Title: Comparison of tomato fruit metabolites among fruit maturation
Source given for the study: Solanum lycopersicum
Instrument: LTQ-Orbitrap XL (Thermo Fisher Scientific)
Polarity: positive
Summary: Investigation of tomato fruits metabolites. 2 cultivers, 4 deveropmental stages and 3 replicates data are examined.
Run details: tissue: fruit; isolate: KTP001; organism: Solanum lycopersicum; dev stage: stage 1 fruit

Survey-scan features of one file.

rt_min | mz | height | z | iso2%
70.82 | 199.286 | 6.5e4 | - | -
70.82 | 235.175 | 6.0e4 | - | -
70.82 | 577.911 | 3.7e4 | - | -
70.82 | 577.923 | 3.3e4 | - | -
70.85 | 327.162 | 4.6e4 | - | -
70.89 | 327.154 | 5.1e4 | - | -
70.99 | 577.836 | 3.7e4 | - | -
71.15 | 327.168 | 5.1e4 | - | -
71.15 | 578.009 | 4.3e4 | - | -
71.15 | 578.088 | 3.5e4 | - | -
71.15 | 378.044 | 3.4e4 | - | -
71.18 | 199.286 | 6.6e4 | - | -
71.21 | 578.234 | 3.3e4 | - | -
71.24 | 327.149 | 3.8e4 | - | -
71.24 | 577.980 | 3.5e4 | - | -
71.28 | 235.176 | 1.2e5 | - | -
71.28 | 378.027 | 3.4e4 | - | -
71.31 | 235.185 | 6.9e4 | - | -
71.34 | 235.176 | 1.0e5 | - | -
71.34 | 578.200 | 3.9e4 | - | -
71.44 | 130.050 | 2.1e5 | - | -
71.44 | 628.195 | 6.0e4 | 1 | 24
71.50 | 327.142 | 5.0e4 | - | -
71.57 | 235.174 | 8.5e4 | - | -
71.57 | 235.185 | 7.7e4 | - | -
71.73 | 235.176 | 6.9e4 | - | -
71.76 | 199.278 | 4.8e4 | - | -
71.79 | 199.280 | 6.0e4 | - | -
71.79 | 204.087 | 5.2e4 | - | -
71.86 | 540.947 | 5.3e4 | - | -
71.99 | 199.282 | 5.0e4 | - | -
72.02 | 578.041 | 4.1e4 | - | -
72.08 | 378.044 | 3.6e4 | - | -
72.15 | 157.086 | 5.3e4 | - | -
72.15 | 199.284 | 5.2e4 | - | -
72.25 | 235.177 | 8.3e4 | - | -
72.25 | 327.134 | 3.8e4 | - | -
72.28 | 199.287 | 5.3e4 | - | -
72.28 | 235.175 | 5.0e4 | - | -
72.34 | 327.142 | 4.5e4 | - | -
72.41 | 577.963 | 3.4e4 | - | -
72.50 | 235.191 | 4.2e4 | - | -
72.50 | 235.170 | 3.4e4 | - | -
72.57 | 199.281 | 4.9e4 | - | -
72.60 | 327.155 | 4.2e4 | - | -
72.63 | 199.279 | 4.7e4 | - | -
72.73 | 535.271 | 4.0e4 | - | -
72.80 | 235.185 | 7.4e4 | - | -
72.80 | 577.804 | 3.7e4 | - | -
72.83 | 327.143 | 4.4e4 | - | -
72.86 | 195.088 | 7.2e4 | - | -
72.96 | 235.177 | 7.3e4 | - | -
73.06 | 811.418 | 6.9e4 | - | -
73.09 | 199.284 | 4.4e4 | - | -
73.09 | 818.413 | 4.3e4 | 1 | -
73.12 | 327.133 | 4.6e4 | - | -
73.18 | 235.175 | 5.2e4 | - | -
73.22 | 199.282 | 6.0e4 | - | -
73.28 | 235.175 | 6.8e4 | - | -
73.31 | 327.129 | 4.7e4 | - | -
73.38 | 149.023 | 7.3e4 | - | -
73.38 | 279.159 | 4.6e4 | 1 | -
73.41 | 327.139 | 5.0e4 | - | -
73.44 | 261.148 | 3.9e4 | - | -
73.54 | 195.088 | 5.7e4 | - | -
73.57 | 327.122 | 4.5e4 | - | -
73.60 | 235.177 | 8.9e4 | - | -
73.70 | 235.187 | 3.6e4 | - | -
73.80 | 327.123 | 4.5e4 | - | -
73.96 | 327.140 | 4.5e4 | - | -
73.99 | 577.909 | 3.4e4 | - | -
74.11 | 535.271 | 5.1e4 | - | -
74.11 | 321.315 | 4.8e4 | 1 | -
74.11 | 540.612 | 4.7e4 | - | -
74.16 | 235.176 | 9.5e4 | - | -
74.16 | 235.184 | 9.5e4 | 1 | -
74.26 | 327.125 | 4.0e4 | - | -
74.32 | 578.257 | 3.5e4 | - | -
74.35 | 199.277 | 5.5e4 | - | -
74.51 | 199.272 | 3.6e4 | - | -
74.58 | 199.274 | 5.0e4 | - | -
74.61 | 327.138 | 4.8e4 | - | -
74.64 | 195.088 | 6.1e4 | - | -
74.83 | 327.129 | 4.5e4 | - | -
74.83 | 235.169 | 4.0e4 | - | -
75.00 | 235.176 | 6.9e4 | - | -
75.00 | 235.174 | 5.2e4 | - | -
75.00 | 327.152 | 4.5e4 | - | -
75.09 | 235.173 | 5.2e4 | - | -
75.13 | 235.185 | 8.4e4 | - | -
75.13 | 195.088 | 5.3e4 | - | -
75.13 | 199.279 | 5.1e4 | - | -
75.13 | 235.187 | 4.6e4 | - | -
75.29 | 327.162 | 4.1e4 | - | -
75.32 | 199.281 | 5.4e4 | - | -
75.48 | 577.907 | 3.9e4 | - | -
75.48 | 327.169 | 3.3e4 | - | -
75.65 | 235.190 | 3.4e4 | - | -
75.68 | 577.941 | 3.3e4 | - | -
75.71 | 199.276 | 4.6e4 | - | -
75.74 | 784.576 | 9.2e4 | - | -
75.74 | 327.151 | 4.2e4 | - | -
75.90 | 195.088 | 6.1e4 | - | -
75.90 | 199.283 | 5.3e4 | - | -
75.90 | 327.160 | 4.6e4 | - | -
75.93 | 327.165 | 3.5e4 | - | -
76.00 | 578.156 | 3.3e4 | - | -
76.03 | 578.237 | 3.3e4 | - | -
76.06 | 327.174 | 3.4e4 | - | -
76.09 | 199.286 | 4.5e4 | - | -
76.09 | 327.169 | 4.1e4 | - | -
76.15 | 540.612 | 6.8e4 | - | -
76.15 | 327.180 | 3.5e4 | - | -
76.15 | 184.986 | 3.3e4 | - | -
76.19 | 235.175 | 8.0e4 | - | -
76.19 | 235.186 | 6.4e4 | - | -
76.28 | 235.175 | 4.8e4 | - | -
76.31 | 199.286 | 4.8e4 | - | -
76.35 | 327.146 | 3.4e4 | - | -
76.48 | 235.188 | 3.5e4 | - | -
76.51 | 327.189 | 5.0e4 | - | -
76.57 | 702.213 | 6.2e4 | 1 | 33
76.57 | 199.287 | 5.1e4 | - | -
76.57 | 327.182 | 4.2e4 | - | -
76.61 | 758.560 | 3.5e4 | - | -
76.77 | 199.289 | 4.4e4 | - | -
76.94 | 235.176 | 5.6e4 | - | -
76.94 | 534.937 | 4.5e4 | - | -
76.97 | 235.184 | 9.2e4 | - | -
76.97 | 327.167 | 3.5e4 | - | -
77.00 | 235.188 | 3.7e4 | - | -
77.10 | 540.947 | 6.4e4 | - | -
77.13 | 199.289 | 5.7e4 | - | -
77.43 | 235.171 | 3.6e4 | - | -
77.46 | 760.587 | 4.7e4 | - | -
77.49 | 111.020 | 5.1e4 | - | -
77.49 | 199.295 | 4.5e4 | - | -
77.49 | 327.163 | 3.9e4 | - | -
77.59 | 235.184 | 8.8e4 | 1 | -
77.59 | 235.176 | 6.8e4 | - | -
77.59 | 199.293 | 4.5e4 | - | -
77.75 | 327.151 | 3.3e4 | - | -
77.82 | 199.295 | 5.6e4 | - | -
77.82 | 327.167 | 4.2e4 | - | -
77.85 | 578.087 | 3.6e4 | - | -
77.85 | 235.172 | 3.3e4 | - | -
77.88 | 199.297 | 4.9e4 | - | -
78.11 | 235.176 | 8.4e4 | - | -
78.11 | 199.299 | 3.9e4 | - | -
78.44 | 327.173 | 4.4e4 | - | -
78.47 | 235.187 | 7.0e4 | - | -
78.57 | 235.185 | 9.3e4 | 1 | -
78.57 | 534.937 | 4.7e4 | - | -
78.83 | 235.176 | 1.0e5 | - | -
78.83 | 327.156 | 3.8e4 | - | -
79.15 | 327.149 | 3.5e4 | - | -
79.35 | 235.185 | 9.1e4 | - | -
79.38 | 327.128 | 3.7e4 | - | -
79.41 | 199.301 | 4.6e4 | - | -
79.45 | 235.169 | 4.2e4 | - | -
79.71 | 534.937 | 4.3e4 | - | -
79.77 | 540.612 | 5.5e4 | - | -
79.87 | 235.175 | 6.4e4 | - | -
79.87 | 327.123 | 4.3e4 | - | -
79.87 | 199.304 | 4.3e4 | - | -
79.87 | 271.154 | 3.3e4 | - | -
79.90 | 235.184 | 1.0e5 | - | -
79.90 | 235.176 | 6.8e4 | - | -
79.97 | 199.302 | 5.6e4 | - | -
80.07 | 577.906 | 3.5e4 | - | -
80.13 | 327.138 | 4.0e4 | - | -
80.13 | 498.452 | 3.3e4 | 1 | -
80.16 | 535.271 | 4.1e4 | - | -
80.20 | 235.185 | 9.2e4 | - | -
80.36 | 199.299 | 3.4e4 | - | -
80.46 | 235.174 | 5.8e4 | - | -
80.62 | 235.176 | 7.1e4 | - | -
80.78 | 776.232 | 7.6e4 | 1 | 38
80.78 | 199.305 | 3.3e4 | - | -
81.14 | 235.185 | 1.0e5 | 1 | -
81.24 | 444.405 | 4.3e4 | - | -
81.24 | 315.253 | 3.4e4 | - | -
81.37 | 235.177 | 9.8e4 | - | -
81.37 | 199.310 | 5.6e4 | - | -
81.37 | 327.145 | 4.2e4 | - | -
81.57 | 327.150 | 3.6e4 | - | -
81.83 | 199.311 | 3.5e4 | - | -
82.16 | 199.311 | 4.1e4 | - | -
82.19 | 235.176 | 8.8e4 | - | -
82.58 | 235.172 | 4.5e4 | - | -
82.61 | 235.186 | 5.9e4 | - | -
82.68 | 199.310 | 4.8e4 | - | -
82.71 | 327.123 | 3.5e4 | - | -
82.74 | 235.189 | 3.5e4 | - | -
82.87 | 327.135 | 3.9e4 | - | -
83.17 | 235.184 | 1.1e5 | - | -
83.30 | 540.612 | 4.3e4 | 3 | -
83.37 | 199.315 | 4.0e4 | - | -
83.47 | 235.176 | 6.4e4 | - | -
83.70 | 104.107 | 6.7e4 | - | -
